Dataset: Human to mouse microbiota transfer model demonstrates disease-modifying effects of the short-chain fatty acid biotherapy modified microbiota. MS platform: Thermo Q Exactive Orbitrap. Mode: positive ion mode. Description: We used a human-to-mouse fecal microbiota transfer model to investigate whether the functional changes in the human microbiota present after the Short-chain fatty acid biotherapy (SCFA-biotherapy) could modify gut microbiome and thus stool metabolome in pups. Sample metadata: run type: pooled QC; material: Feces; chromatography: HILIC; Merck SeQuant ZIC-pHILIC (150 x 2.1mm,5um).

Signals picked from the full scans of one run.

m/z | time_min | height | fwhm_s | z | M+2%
811.5325 | 6.54 | 1.4e5 | 59 | - | -
836.5426 | 6.56 | 4.1e5 | 67 | 1 | -
840.5734 | 6.58 | 2.6e5 | 50 | - | -
880.5921 | 6.58 | 1.8e5 | 42 | - | -
883.6109 | 6.59 | 2.0e5 | 77 | - | -
87.8394 | 6.61 | 1.5e5 | 6 | - | -
789.5485 | 6.70 | 5.7e5 | 58 | - | -
86.9517 | 6.70 | 1.5e5 | 9 | - | -
890.8158 | 6.70 | 1.4e5 | 25 | - | -
102.0551 | 6.72 | 1.5e5 | 35 | - | -
814.5563 | 6.73 | 3.8e5 | 74 | - | -
786.5318 | 6.73 | 3.0e5 | 55 | - | -
778.5764 | 6.75 | 1.5e5 | 8 | - | -
87.8398 | 6.78 | 1.5e5 | 13 | - | -
837.6850 | 6.80 | 6.6e5 | 73 | - | -
835.5310 | 6.80 | 1.5e5 | 64 | - | -
820.7388 | 6.80 | 1.4e5 | 23 | - | -
212.1057 | 6.83 | 1.7e5 | 6 | - | -
813.5484 | 6.84 | 6.9e5 | 86 | - | -
762.5255 | 6.84 | 5.3e5 | 61 | 1 | -
810.5275 | 6.84 | 3.8e5 | 56 | - | -
834.5253 | 6.84 | 2.9e5 | 78 | - | -
839.5627 | 6.84 | 2.1e5 | 82 | - | -
854.5751 | 6.87 | 1.7e5 | 49 | - | -
87.4001 | 6.89 | 2.4e5 | 11 | - | -
784.5132 | 6.89 | 1.8e5 | 42 | - | -
86.9516 | 6.90 | 1.5e5 | 7 | - | -
787.5292 | 6.90 | 1.4e5 | 54 | - | -
830.5693 | 6.95 | 1.5e5 | 35 | - | -
87.8398 | 6.97 | 1.5e5 | 11 | - | -
103.0868 | 7.00 | 6.9e5 | 7 | - | -
86.9507 | 7.00 | 1.5e5 | 15 | - | -
799.5448 | 7.03 | 1.9e5 | 35 | - | -
627.6996 | 7.06 | 2.0e5 | 10 | - | -
86.9517 | 7.06 | 1.5e5 | 20 | - | -
809.6538 | 7.09 | 2.8e5 | 68 | - | -
136.0219 | 7.11 | 1.7e5 | 49 | - | -
835.6694 | 7.12 | 6.5e5 | 85 | - | -
124.0589 | 7.14 | 1.7e5 | 42 | - | -
711.5435 | 7.17 | 2.8e5 | 22 | - | -
718.5941 | 7.17 | 2.1e5 | 32 | - | -
838.6891 | 7.20 | 3.2e5 | 75 | - | -
829.7158 | 7.20 | 1.9e5 | 113 | - | -
353.2080 | 7.20 | 1.6e5 | 38 | - | -
277.1810 | 7.25 | 2.1e5 | 19 | - | -
827.7027 | 7.26 | 1.8e5 | 103 | - | -
234.1857 | 7.28 | 2.3e5 | 32 | - | -
753.5716 | 7.28 | 2.1e5 | 29 | - | -
676.0266 | 7.30 | 1.7e5 | 10 | - | -
195.1024 | 7.30 | 1.5e5 | 40 | - | -
627.6989 | 7.31 | 1.5e5 | 8 | - | -
158.1544 | 7.33 | 3.2e5 | 54 | - | -
344.2282 | 7.33 | 1.6e5 | 18 | - | -
277.1999 | 7.36 | 7.3e5 | 59 | - | -
90.6334 | 7.36 | 2.6e5 | 70 | - | -
765.5291 | 7.36 | 1.5e5 | 46 | - | -
755.5399 | 7.36 | 1.4e5 | 9 | - | -
787.5290 | 7.36 | 1.4e5 | 15 | - | -
379.2387 | 7.37 | 2.7e5 | 65 | - | -
641.1083 | 7.37 | 2.4e5 | 12 | - | -
87.7354 | 7.37 | 2.3e5 | 10 | - | -
832.5828 | 7.37 | 1.4e5 | 10 | - | -
135.1019 | 7.39 | 1.7e5 | 18 | - | -
90.5208 | 7.39 | 1.5e5 | 13 | - | -
731.6078 | 7.40 | 1.5e6 | 48 | - | -
616.3018 | 7.40 | 2.3e5 | 12 | - | -
200.2017 | 7.42 | 2.9e5 | 66 | - | -
144.1387 | 7.42 | 2.1e5 | 79 | - | -
800.6745 | 7.42 | 1.6e5 | 19 | - | -
628.4004 | 7.42 | 1.4e5 | 7 | - | -
223.0972 | 7.44 | 7.0e5 | 65 | - | -
257.1503 | 7.44 | 6.4e5 | 48 | - | -
103.0868 | 7.44 | 6.2e5 | 12 | - | -
730.5888 | 7.44 | 2.6e5 | 47 | - | -
648.3216 | 7.44 | 1.8e5 | 7 | - | -
152.1286 | 7.44 | 1.7e5 | 15 | - | -
264.1604 | 7.44 | 1.4e5 | 8 | - | -
253.1920 | 7.44 | 1.4e5 | 6 | - | -
239.1283 | 7.45 | 7.4e5 | 68 | 1 | -
241.1553 | 7.45 | 5.5e5 | 42 | - | -
256.1770 | 7.45 | 2.7e5 | 15 | - | -
234.1343 | 7.45 | 2.0e5 | 15 | - | -
113.0712 | 7.45 | 1.8e5 | 9 | - | -
773.6537 | 7.45 | 1.5e5 | 12 | - | -
405.2004 | 7.47 | 2.6e5 | 53 | - | -
220.1338 | 7.47 | 1.9e5 | 42 | - | -
310.2019 | 7.47 | 1.8e5 | 17 | - | -
86.9519 | 7.47 | 1.6e5 | 17 | - | -
357.2830 | 7.47 | 1.4e5 | 6 | - | -
87.3998 | 7.48 | 2.4e5 | 7 | - | -
144.0771 | 7.48 | 2.3e5 | 8 | - | -
127.0869 | 7.48 | 2.1e5 | 13 | - | -
117.0661 | 7.48 | 1.7e5 | 21 | - | -
383.2184 | 7.50 | 9.1e5 | 62 | - | -
155.0820 | 7.50 | 5.4e5 | 54 | - | -
222.1496 | 7.50 | 3.3e5 | 18 | - | -
278.2123 | 7.50 | 2.9e5 | 34 | - | -
839.6980 | 7.50 | 2.6e5 | 59 | - | -
676.4265 | 7.50 | 2.0e5 | 10 | - | -
102.0916 | 7.51 | 8.1e5 | 22 | - | -
